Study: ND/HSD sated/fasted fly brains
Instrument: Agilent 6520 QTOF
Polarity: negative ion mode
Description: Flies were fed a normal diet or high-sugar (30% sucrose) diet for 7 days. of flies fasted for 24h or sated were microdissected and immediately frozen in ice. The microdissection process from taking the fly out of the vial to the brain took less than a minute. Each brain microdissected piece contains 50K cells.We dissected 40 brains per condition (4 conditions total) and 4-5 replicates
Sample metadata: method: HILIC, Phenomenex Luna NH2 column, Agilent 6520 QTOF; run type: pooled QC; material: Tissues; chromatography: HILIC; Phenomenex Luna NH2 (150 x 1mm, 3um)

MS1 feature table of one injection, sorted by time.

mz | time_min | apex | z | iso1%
722.967 | 31.42 | 7.6e2 | - | -
414.874 | 31.44 | 1.9e3 | - | -
129.090 | 31.44 | 9.2e2 | - | -
440.878 | 31.44 | 7.8e2 | - | -
251.970 | 31.46 | 1.1e3 | - | -
1042.041 | 31.46 | 8.2e2 | - | -
116.927 | 31.46 | 7.8e2 | - | -
233.047 | 31.46 | 7.3e2 | - | -
426.881 | 31.47 | 9.5e2 | - | -
331.136 | 31.49 | 8.9e2 | - | -
338.067 | 31.49 | 8.2e2 | - | -
253.019 | 31.51 | 1.7e3 | - | -
270.939 | 31.51 | 1.1e3 | - | -
199.167 | 31.51 | 9.7e2 | - | -
174.043 | 31.52 | 1.1e3 | - | -
192.902 | 31.52 | 1.1e3 | - | -
354.853 | 31.52 | 9.9e2 | - | -
247.045 | 31.54 | 1.8e3 | - | -
227.199 | 31.54 | 9.9e2 | - | -
256.236 | 31.54 | 9.5e2 | - | -
254.915 | 31.54 | 7.1e2 | - | -
697.461 | 31.56 | 9.6e2 | - | -
252.963 | 31.57 | 1.1e3 | - | -
271.081 | 31.57 | 7.1e2 | - | -
281.246 | 31.61 | 7.8e2 | - | -
173.077 | 31.62 | 8.5e2 | - | -
969.001 | 31.62 | 8.4e2 | - | -
116.928 | 31.62 | 8.1e2 | - | -
241.216 | 31.62 | 7.5e2 | - | -
605.999 | 31.62 | 6.9e2 | - | -
352.857 | 31.64 | 1.7e3 | - | -
274.880 | 31.64 | 1.6e3 | - | -
227.201 | 31.64 | 9.6e2 | - | -
356.993 | 31.64 | 9.5e2 | - | -
346.053 | 31.64 | 7.4e2 | - | -
270.883 | 31.66 | 1.2e3 | - | -
291.032 | 31.66 | 7.0e2 | - | -
338.074 | 31.66 | 6.9e2 | - | -
270.935 | 31.67 | 1.0e3 | - | -
312.981 | 31.69 | 9.0e2 | - | -
257.925 | 31.71 | 7.2e2 | - | -
372.966 | 31.71 | 6.9e2 | - | -
475.841 | 31.72 | 2.0e3 | - | -
272.883 | 31.72 | 2.0e3 | - | -
275.106 | 31.72 | 8.8e2 | - | -
372.970 | 31.72 | 7.7e2 | - | -
288.911 | 31.74 | 1.8e3 | - | -
518.845 | 31.74 | 9.1e2 | - | -
448.984 | 31.74 | 7.2e2 | - | -
196.905 | 31.76 | 1.2e3 | - | -
281.250 | 31.76 | 7.9e2 | - | -
233.047 | 31.77 | 8.8e2 | - | -
214.915 | 31.77 | 8.1e2 | - | -
96.965 | 31.81 | 7.7e2 | - | -
370.868 | 31.82 | 1.8e3 | - | -
390.863 | 31.82 | 1.2e3 | - | -
697.465 | 31.84 | 9.8e2 | - | -
346.055 | 31.84 | 8.5e2 | - | -
293.176 | 31.84 | 7.0e2 | - | -
414.873 | 31.86 | 1.7e3 | - | -
312.986 | 31.87 | 7.8e2 | - | -
247.047 | 31.89 | 1.3e3 | - | -
287.914 | 31.92 | 8.0e2 | - | -
157.120 | 31.94 | 2.7e3 | - | -
251.972 | 31.96 | 9.6e2 | - | -
174.044 | 31.96 | 8.3e2 | - | -
129.088 | 31.96 | 7.7e2 | - | -
435.098 | 31.97 | 1.5e3 | - | -
426.078 | 31.97 | 8.5e2 | 2 | 43
275.016 | 31.97 | 7.4e2 | - | -
252.924 | 31.99 | 1.7e3 | - | -
968.998 | 31.99 | 7.8e2 | - | -
552.817 | 31.99 | 7.6e2 | - | -
270.936 | 32.01 | 8.6e2 | - | -
212.074 | 32.01 | 8.0e2 | - | -
416.872 | 32.01 | 8.0e2 | - | -
386.033 | 32.01 | 7.1e2 | - | -
285.099 | 32.02 | 2.8e3 | - | -
261.058 | 32.02 | 1.1e3 | - | -
356.995 | 32.02 | 9.0e2 | - | -
233.049 | 32.02 | 7.5e2 | - | -
794.014 | 32.02 | 7.2e2 | - | -
171.102 | 32.04 | 2.6e3 | 1 | 12
195.034 | 32.04 | 1.3e3 | - | -
112.936 | 32.04 | 8.0e2 | - | -
129.090 | 32.04 | 7.1e2 | - | -
133.014 | 32.07 | 1.1e3 | - | -
235.916 | 32.07 | 7.3e2 | - | -
263.049 | 32.09 | 7.4e2 | - | -
372.970 | 32.09 | 6.9e2 | - | -
256.235 | 32.11 | 1.0e3 | - | -
233.045 | 32.11 | 9.0e2 | - | -
176.895 | 32.11 | 7.4e2 | - | -
706.994 | 32.12 | 8.2e2 | - | -
150.934 | 32.14 | 1.3e3 | - | -
156.944 | 32.14 | 1.2e3 | - | -
430.838 | 32.14 | 8.6e2 | - | -
197.037 | 32.14 | 7.9e2 | - | -
710.473 | 32.16 | 1.5e3 | - | -
419.010 | 32.16 | 9.4e2 | - | -
908.051 | 32.16 | 7.0e2 | - | -
112.938 | 32.16 | 7.0e2 | - | -
430.834 | 32.17 | 9.4e2 | - | -
346.054 | 32.17 | 7.8e2 | - | -
174.046 | 32.17 | 7.1e2 | - | -
247.043 | 32.21 | 1.8e3 | - | -
253.016 | 32.22 | 1.3e3 | - | -
312.985 | 32.22 | 9.2e2 | - | -
137.936 | 32.22 | 7.3e2 | - | -
330.901 | 32.26 | 1.1e3 | - | -
552.817 | 32.26 | 8.0e2 | - | -
536.806 | 32.26 | 7.8e2 | - | -
259.921 | 32.26 | 7.2e2 | - | -
195.905 | 32.27 | 7.7e2 | - | -
435.107 | 32.29 | 1.4e3 | - | -
120.038 | 32.32 | 1.6e3 | - | -
331.138 | 32.32 | 7.3e2 | - | -
287.912 | 32.34 | 7.4e2 | - | -
288.914 | 32.36 | 2.3e3 | - | -
272.881 | 32.36 | 1.7e3 | - | -
227.199 | 32.36 | 1.0e3 | - | -
390.866 | 32.36 | 8.9e2 | - | -
330.987 | 32.36 | 7.2e2 | - | -
209.933 | 32.36 | 7.0e2 | - | -
285.163 | 32.36 | 6.9e2 | - | -
330.905 | 32.37 | 1.4e3 | - | -
174.048 | 32.39 | 7.3e2 | - | -
212.918 | 32.39 | 6.9e2 | - | -
275.106 | 32.41 | 1.0e3 | - | -
473.845 | 32.42 | 1.3e3 | - | -
192.905 | 32.42 | 1.2e3 | - | -
372.861 | 32.42 | 9.2e2 | - | -
261.059 | 32.42 | 8.8e2 | - | -
807.987 | 32.42 | 7.7e2 | - | -
253.019 | 32.44 | 1.4e3 | - | -
417.077 | 32.44 | 8.3e2 | - | -
227.201 | 32.46 | 9.2e2 | - | -
337.898 | 32.47 | 2.0e3 | - | -
293.892 | 32.47 | 1.1e3 | - | -
364.891 | 32.49 | 7.2e2 | - | -
114.926 | 32.51 | 8.2e2 | - | -
294.886 | 32.52 | 1.5e3 | - | -
272.882 | 32.54 | 1.6e3 | - | -
287.914 | 32.54 | 7.5e2 | - | -
270.934 | 32.56 | 9.8e2 | - | -
227.199 | 32.56 | 9.1e2 | - | -
293.176 | 32.56 | 8.5e2 | - | -
199.169 | 32.57 | 1.1e3 | - | -
356.996 | 32.57 | 9.0e2 | - | -
312.988 | 32.57 | 7.7e2 | - | -
281.247 | 32.57 | 7.6e2 | - | -
1031.979 | 32.59 | 9.3e2 | - | -
536.809 | 32.59 | 8.1e2 | - | -
457.827 | 32.59 | 7.9e2 | - | -
263.046 | 32.59 | 7.3e2 | - | -
390.862 | 32.61 | 8.4e2 | - | -
348.902 | 32.61 | 7.8e2 | - | -
261.057 | 32.66 | 9.8e2 | - | -
212.074 | 32.67 | 7.5e2 | - | -
419.010 | 32.69 | 8.7e2 | - | -
338.065 | 32.69 | 8.7e2 | - | -
214.912 | 32.69 | 8.4e2 | - | -
291.104 | 32.69 | 8.2e2 | - | -
270.939 | 32.71 | 9.2e2 | - | -
196.903 | 32.72 | 7.7e2 | - | -
281.247 | 32.74 | 7.7e2 | - | -
430.834 | 32.76 | 8.1e2 | - | -
174.043 | 32.76 | 7.9e2 | - | -
518.846 | 32.76 | 6.9e2 | - | -
285.047 | 32.77 | 1.8e3 | - | -
177.039 | 32.77 | 1.5e3 | - | -
112.985 | 32.77 | 1.0e3 | - | -
129.088 | 32.77 | 7.7e2 | - | -
807.994 | 32.77 | 7.6e2 | - | -
958.973 | 32.84 | 1.0e3 | - | -
233.043 | 32.84 | 9.5e2 | - | -
594.774 | 32.84 | 7.5e2 | - | -
457.827 | 32.87 | 7.5e2 | - | -
141.016 | 32.87 | 7.1e2 | - | -
435.098 | 32.89 | 8.8e2 | - | -
536.807 | 32.89 | 8.5e2 | - | -
169.085 | 32.89 | 7.2e2 | - | -
552.811 | 32.94 | 7.1e2 | - | -
270.933 | 32.99 | 8.1e2 | - | -
287.909 | 32.99 | 8.0e2 | - | -
807.987 | 32.99 | 7.1e2 | - | -
209.067 | 33.01 | 1.1e3 | - | -
157.122 | 33.02 | 2.4e3 | - | -
150.934 | 33.02 | 1.2e3 | - | -
330.899 | 33.02 | 8.4e2 | - | -
192.904 | 33.04 | 1.4e3 | - | -
252.921 | 33.04 | 1.1e3 | - | -
348.906 | 33.04 | 8.0e2 | - | -
287.915 | 33.04 | 7.3e2 | - | -
263.046 | 33.04 | 6.9e2 | - | -
270.881 | 33.06 | 1.3e3 | - | -
711.475 | 33.06 | 9.1e2 | - | -
271.084 | 33.06 | 7.9e2 | - | -
133.007 | 33.07 | 7.5e2 | - | -
457.832 | 33.09 | 7.0e2 | - | -
1030.017 | 33.11 | 1.3e3 | - | -
312.985 | 33.11 | 8.3e2 | - | -
435.090 | 33.12 | 1.5e3 | - | -
256.237 | 33.16 | 7.6e2 | - | -
697.464 | 33.16 | 7.3e2 | - | -
173.076 | 33.19 | 7.5e2 | - | -
235.181 | 33.21 | 1.2e3 | - | -
338.065 | 33.24 | 8.6e2 | - | -
293.175 | 33.24 | 7.0e2 | - | -
288.911 | 33.29 | 2.2e3 | - | -
414.873 | 33.31 | 1.6e3 | - | -
535.808 | 33.31 | 1.0e3 | - | -
227.201 | 33.31 | 9.8e2 | - | -
196.905 | 33.31 | 9.0e2 | - | -
390.863 | 33.31 | 7.9e2 | - | -
171.135 | 33.34 | 1.8e3 | - | -
261.061 | 33.34 | 9.1e2 | - | -
354.855 | 33.36 | 7.6e2 | - | -
552.819 | 33.36 | 7.0e2 | - | -
156.943 | 33.37 | 1.5e3 | - | -
287.910 | 33.37 | 9.2e2 | - | -
372.863 | 33.39 | 7.3e2 | - | -
196.906 | 33.39 | 7.3e2 | - | -
214.914 | 33.41 | 9.5e2 | - | -
294.889 | 33.42 | 1.0e3 | - | -
352.855 | 33.44 | 1.5e3 | 1 | 30
110.975 | 33.46 | 7.3e2 | - | -
156.946 | 33.47 | 1.6e3 | - | -
480.297 | 33.49 | 7.2e2 | - | -
364.888 | 33.51 | 9.7e2 | - | -
209.933 | 33.51 | 8.6e2 | - | -
727.995 | 33.51 | 7.9e2 | - | -
281.248 | 33.51 | 7.6e2 | - | -
196.902 | 33.52 | 8.6e2 | - | -
253.019 | 33.54 | 1.4e3 | - | -
330.904 | 33.56 | 9.3e2 | - | -
152.931 | 33.56 | 8.4e2 | - | -
176.893 | 33.56 | 7.6e2 | - | -
133.008 | 33.56 | 7.1e2 | - | -
710.973 | 33.57 | 1.2e3 | - | -
195.906 | 33.57 | 7.9e2 | - | -
312.982 | 33.57 | 7.6e2 | - | -
199.166 | 33.57 | 7.4e2 | - | -
150.933 | 33.61 | 1.1e3 | - | -
287.913 | 33.61 | 7.7e2 | - | -
241.217 | 33.62 | 7.4e2 | - | -
270.936 | 33.62 | 7.3e2 | - | -
807.997 | 33.62 | 7.2e2 | - | -
196.906 | 33.64 | 8.5e2 | - | -
535.802 | 33.64 | 8.0e2 | - | -
457.829 | 33.67 | 8.2e2 | - | -
958.972 | 33.69 | 1.0e3 | - | -
212.075 | 33.69 | 6.9e2 | - | -
270.881 | 33.72 | 1.4e3 | - | -
257.927 | 33.72 | 7.1e2 | - | -
293.891 | 33.74 | 9.3e2 | - | -
330.907 | 33.74 | 7.7e2 | - | -
173.077 | 33.74 | 7.2e2 | - | -
414.872 | 33.77 | 1.2e3 | - | -
209.067 | 33.77 | 1.2e3 | - | -
157.121 | 33.79 | 2.7e3 | - | -
261.058 | 33.79 | 1.0e3 | - | -
417.077 | 33.79 | 7.4e2 | - | -
435.089 | 33.81 | 1.5e3 | - | -
807.988 | 33.81 | 8.4e2 | - | -
337.900 | 33.82 | 1.3e3 | - | -
710.473 | 33.84 | 1.1e3 | - | -
364.892 | 33.84 | 6.9e2 | - | -
233.921 | 33.86 | 1.6e3 | - | -
354.857 | 33.87 | 7.3e2 | - | -
285.049 | 33.91 | 1.6e3 | - | -
165.022 | 33.92 | 8.8e2 | - | -
227.201 | 33.96 | 1.0e3 | - | -
430.834 | 33.96 | 9.3e2 | - | -
281.248 | 34.01 | 7.2e2 | - | -
191.019 | 34.02 | 9.1e2 | - | -
337.897 | 34.06 | 1.6e3 | - | -
412.821 | 34.06 | 1.1e3 | - | -
318.887 | 34.07 | 7.1e2 | - | -
274.881 | 34.09 | 1.2e3 | - | -
233.043 | 34.11 | 8.8e2 | - | -
253.022 | 34.12 | 1.2e3 | - | -
150.939 | 34.12 | 1.0e3 | - | -
129.090 | 34.12 | 8.7e2 | - | -
706.993 | 34.12 | 8.1e2 | - | -
141.015 | 34.12 | 7.5e2 | - | -
275.105 | 34.14 | 7.1e2 | - | -
233.046 | 34.16 | 1.1e3 | - | -
356.991 | 34.16 | 7.9e2 | - | -
969.002 | 34.17 | 8.6e2 | - | -
235.181 | 34.19 | 9.7e2 | - | -
430.832 | 34.19 | 8.2e2 | - | -
177.040 | 34.21 | 1.9e3 | - | -
312.900 | 34.21 | 1.5e3 | - | -
271.083 | 34.21 | 7.6e2 | - | -
247.044 | 34.22 | 2.1e3 | - | -
370.865 | 34.22 | 9.0e2 | - | -
196.904 | 34.22 | 8.5e2 | - | -
150.935 | 34.26 | 1.1e3 | - | -
129.087 | 34.27 | 7.4e2 | - | -
727.996 | 34.29 | 8.2e2 | - | -
354.854 | 34.29 | 7.0e2 | - | -
312.982 | 34.29 | 7.0e2 | - | -
473.843 | 34.32 | 9.0e2 | - | -
212.071 | 34.34 | 9.1e2 | - | -
535.808 | 34.37 | 1.1e3 | - | -
412.821 | 34.39 | 1.0e3 | - | -
261.060 | 34.42 | 7.9e2 | - | -
186.973 | 34.44 | 1.2e3 | - | -
338.896 | 34.44 | 1.1e3 | - | -
807.990 | 34.44 | 7.1e2 | - | -
827.987 | 34.44 | 6.9e2 | - | -
270.932 | 34.47 | 7.1e2 | - | -
209.067 | 34.54 | 9.7e2 | - | -
194.909 | 34.56 | 2.6e3 | - | -
195.036 | 34.56 | 1.1e3 | - | -
150.936 | 34.57 | 1.1e3 | - | -
156.948 | 34.61 | 9.0e2 | - | -
710.976 | 34.62 | 7.1e2 | - | -
253.019 | 34.64 | 1.1e3 | - | -
233.924 | 34.66 | 1.8e3 | - | -
370.871 | 34.66 | 9.2e2 | - | -
281.249 | 34.66 | 7.7e2 | - | -
157.119 | 34.69 | 2.5e3 | - | -
473.847 | 34.69 | 8.4e2 | - | -
293.892 | 34.71 | 9.4e2 | - | -
129.057 | 34.71 | 7.7e2 | - | -
325.018 | 34.71 | 7.1e2 | - | -
1042.039 | 34.74 | 9.6e2 | - | -
285.047 | 34.76 | 1.7e3 | - | -
287.913 | 34.76 | 7.8e2 | - | -
214.912 | 34.77 | 7.7e2 | - | -
275.106 | 34.79 | 8.6e2 | - | -
294.886 | 34.79 | 8.2e2 | - | -
186.976 | 34.79 | 7.5e2 | - | -
271.087 | 34.79 | 7.5e2 | - | -
196.903 | 34.79 | 7.4e2 | - | -
414.872 | 34.81 | 1.2e3 | - | -
261.055 | 34.81 | 7.5e2 | - | -
121.031 | 34.82 | 1.0e3 | - | -
227.201 | 34.82 | 9.1e2 | - | -
356.994 | 34.82 | 8.3e2 | - | -
710.973 | 34.82 | 8.1e2 | - | -
114.928 | 34.82 | 7.2e2 | - | -
212.915 | 34.84 | 8.2e2 | - | -
417.074 | 34.86 | 7.4e2 | - | -
192.907 | 34.87 | 8.9e2 | - | -
727.993 | 34.87 | 8.8e2 | - | -
235.183 | 34.87 | 7.9e2 | - | -
174.954 | 34.89 | 2.4e3 | - | -
233.042 | 34.89 | 8.7e2 | - | -
430.830 | 34.91 | 7.1e2 | - | -
270.883 | 34.92 | 1.3e3 | - | -
412.825 | 34.92 | 1.2e3 | - | -
143.070 | 34.92 | 7.5e2 | - | -
194.907 | 34.96 | 2.7e3 | - | -
261.059 | 34.96 | 9.6e2 | - | -
284.265 | 34.97 | 8.8e2 | - | -
275.107 | 34.97 | 7.9e2 | - | -
364.889 | 34.99 | 8.3e2 | - | -
233.045 | 35.01 | 1.1e3 | - | -
473.845 | 35.01 | 9.7e2 | - | -
270.879 | 35.02 | 1.1e3 | - | -
274.882 | 35.02 | 7.8e2 | - | -
150.933 | 35.02 | 6.9e2 | - | -
152.932 | 35.04 | 9.8e2 | - | -
195.037 | 35.06 | 8.9e2 | - | -
186.972 | 35.07 | 8.8e2 | - | -
194.933 | 35.09 | 1.1e3 | - | -
325.015 | 35.09 | 8.1e2 | - | -
274.879 | 35.12 | 7.8e2 | - | -
256.239 | 35.17 | 7.4e2 | - | -
535.806 | 35.19 | 7.9e2 | - | -
235.180 | 35.19 | 7.3e2 | - | -
152.930 | 35.21 | 9.6e2 | - | -
209.066 | 35.21 | 9.2e2 | - | -
1010.031 | 35.21 | 7.8e2 | - | -
727.985 | 35.21 | 7.2e2 | - | -
116.962 | 35.24 | 1.1e3 | - | -
192.903 | 35.24 | 1.1e3 | - | -
233.048 | 35.24 | 9.4e2 | - | -
1016.987 | 35.24 | 8.5e2 | - | -
199.170 | 35.26 | 7.9e2 | - | -
186.974 | 35.27 | 1.0e3 | - | -
253.020 | 35.29 | 1.2e3 | - | -
135.971 | 35.29 | 7.6e2 | - | -
364.891 | 35.31 | 8.6e2 | - | -
171.136 | 35.32 | 1.6e3 | - | -
263.049 | 35.32 | 7.3e2 | - | -
354.852 | 35.32 | 7.0e2 | - | -
312.898 | 35.34 | 1.0e3 | - | -
209.935 | 35.36 | 8.7e2 | - | -
143.107 | 35.37 | 1.8e3 | - | -
150.933 | 35.37 | 1.0e3 | - | -
356.992 | 35.37 | 9.5e2 | - | -
727.991 | 35.39 | 7.4e2 | - | -
724.487 | 35.41 | 1.0e3 | - | -
312.902 | 35.42 | 1.0e3 | - | -
274.879 | 35.42 | 8.7e2 | - | -
294.886 | 35.42 | 7.5e2 | - | -
